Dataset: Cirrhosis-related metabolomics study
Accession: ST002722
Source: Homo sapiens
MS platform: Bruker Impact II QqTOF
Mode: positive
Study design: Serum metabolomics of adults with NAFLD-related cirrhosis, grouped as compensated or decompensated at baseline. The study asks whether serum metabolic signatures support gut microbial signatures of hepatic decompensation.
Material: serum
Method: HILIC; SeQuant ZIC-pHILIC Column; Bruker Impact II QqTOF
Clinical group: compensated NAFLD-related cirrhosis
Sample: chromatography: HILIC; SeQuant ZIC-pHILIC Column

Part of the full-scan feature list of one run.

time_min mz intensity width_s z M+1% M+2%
12.78 310.193 3.0e3 14 - - -
13.00 156.077 3.5e4 45 1 7 -
13.26 246.206 2.6e3 294 - - -
13.42 178.059 3.0e3 63 - - -
14.48 203.150 7.8e3 20 - - -
14.63 189.159 4.0e3 18 - - -
14.81 175.144 2.6e3 16 - - -
15.34 161.128 8.6e3 15 - - -
15.78 309.165 3.7e3 24 - - -
15.79 83.022 2.9e3 57 - - -
15.99 295.150 2.7e3 14 - - -
16.14 293.218 7.0e3 21 - - -
16.17 84.081 9.3e3 17 - - -
16.17 169.094 5.6e3 23 - - -
16.18 147.113 2.8e5 16 1 6 1
16.18 130.086 8.8e4 17 1 7 -
16.18 129.102 5.8e3 16 - - -
16.56 70.065 4.9e3 16 - - -
16.58 265.187 5.4e3 16 1 19 -
16.60 133.097 9.2e4 19 1 6 1
16.60 115.087 1.4e4 16 - - -
16.60 155.079 3.4e3 22 - - -
16.63 116.071 5.0e4 19 1 6 -
16.68 189.134 6.4e3 19 - - -
16.73 118.086 6.0e3 383 - - -
17.00 371.213 2.5e3 7 - - -
17.03 175.119 5.9e4 19 1 8 1
17.11 486.977 5.7e3 12 - - -
17.11 404.974 2.4e3 15 - - -
17.16 197.100 1.2e4 17 1 8 -
17.16 219.083 1.1e4 18 1 11 -
17.16 568.979 4.0e3 15 - - -
17.16 650.984 3.3e3 21 - - -
17.16 814.987 2.9e3 27 - - -
17.21 383.090 3.8e3 18 - - -
17.21 706.000 3.4e3 51 1 15 -
17.26 418.989 1.9e4 60 - - -
17.26 90.977 5.6e3 61 - - -
17.26 788.003 3.4e3 54 2 49 -
17.26 547.096 2.5e3 18 - - -
17.31 582.995 2.1e4 56 - - -
17.31 501.996 4.2e3 56 1 32 -
17.31 870.007 2.8e3 45 - - -
17.36 104.992 8.7e5 51 1 2 -
17.36 123.003 5.6e3 51 - - -
17.36 353.006 2.9e3 39 - - -
17.41 254.983 3.5e4 54 1 7 -
17.41 747.001 1.5e4 54 1 23 9
17.41 172.979 1.2e4 54 1 6 -
17.41 105.005 9.5e3 45 - - -
17.46 664.999 1.7e4 54 1 19 -
17.46 877.014 9.2e3 42 - - -
17.46 911.008 6.5e3 51 1 27 -
17.46 830.007 2.8e3 53 - - -
17.46 590.004 2.6e3 45 2 51 -
17.51 597.011 2.0e5 42 1 15 4
17.51 351.001 1.2e5 42 1 10 -
17.51 761.017 8.8e4 39 1 21 5
17.51 843.019 6.5e4 36 1 23 6
17.51 925.024 2.9e4 36 1 24 6
17.51 802.019 2.4e4 36 1 21 -
17.51 638.013 1.9e4 36 1 18 -
17.51 802.520 1.2e4 33 1 13 -
17.51 761.518 1.2e4 36 1 13 -
17.51 754.009 1.2e4 48 - - -
17.51 795.011 1.1e4 48 2 48 -
17.51 843.521 1.0e4 36 2 145 -
17.51 679.517 8.6e3 39 1 12 -
17.51 925.527 7.1e3 30 2 98 -
17.51 638.514 7.0e3 36 2 48 -
17.51 959.017 6.6e3 39 1 26 -
17.51 713.510 4.5e3 48 - - -
17.51 106.997 4.2e3 51 - - -
17.51 918.518 4.2e3 39 1 21 -
17.51 583.998 4.0e3 54 - - -
17.51 597.514 2.9e3 36 1 13 -
17.56 268.998 1.1e6 36 1 6 1
17.56 186.995 7.8e5 42 1 4 1
17.56 515.008 3.6e5 42 1 14 3
17.56 433.005 3.2e5 42 1 11 3
17.56 679.014 1.2e5 42 1 18 4
17.56 884.023 1.6e4 33 1 23 -
17.56 966.026 1.0e4 30 1 23 -
17.56 884.523 8.4e3 30 1 13 -
17.56 672.006 7.9e3 48 1 21 -
17.56 918.017 7.8e3 42 1 23 -
17.56 966.527 5.5e3 30 1 13 -
17.56 1000.018 4.9e3 36 1 29 -
17.56 336.986 4.5e3 54 - - -
17.61 720.016 2.5e4 36 1 16 2
17.61 829.003 1.2e4 54 - - -
17.61 720.518 1.0e4 36 - - -
17.61 836.013 1.0e4 42 - - -
17.61 631.005 6.2e3 48 2 42 -
17.61 993.010 5.2e3 54 1 32 13
17.61 877.515 4.6e3 36 1 18 -
17.61 959.520 3.2e3 36 1 19 -
17.61 1000.522 2.6e3 42 1 20 -
17.61 186.977 2.6e3 27 - - -
17.66 500.992 2.9e4 54 - - -
